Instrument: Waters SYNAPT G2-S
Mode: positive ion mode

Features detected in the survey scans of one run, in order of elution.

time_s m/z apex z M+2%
691 444.246 2.6e2 - -
694 160.902 1.3e3 - -
694 340.196 1.0e3 - -
694 664.454 7.9e2 3 -
694 514.537 6.4e2 - -
694 216.929 5.1e2 - -
698 244.603 1.5e3 - -
698 417.040 1.5e3 - -
698 296.169 1.0e3 - -
698 246.156 9.6e2 - -
698 282.153 9.0e2 - -
698 176.875 8.6e2 - -
698 200.128 5.9e2 - -
698 503.108 4.5e2 - -
698 171.095 4.2e2 - -
698 262.179 3.9e2 - -
702 276.165 1.0e3 - -
702 664.778 7.2e2 2 -
702 614.176 4.5e2 - -
702 285.334 4.3e2 - -
702 306.306 4.2e2 - -
702 212.164 3.2e2 - -
706 297.143 1.2e3 - -
706 451.166 1.2e3 - -
706 194.117 1.1e3 - -
706 324.985 3.9e2 - -
706 185.097 3.9e2 - -
706 283.054 3.2e2 - -
711 429.088 1.7e3 - -
711 310.200 1.5e3 1 -
711 457.166 1.1e3 - -
711 287.164 7.0e2 - -
711 178.144 6.8e2 - -
711 178.004 4.8e2 - -
711 163.075 4.7e2 - -
711 462.289 4.4e2 - -
711 237.158 3.3e2 - -
714 751.221 1.1e3 - -
714 766.176 8.5e2 - -
714 129.103 5.4e2 - -
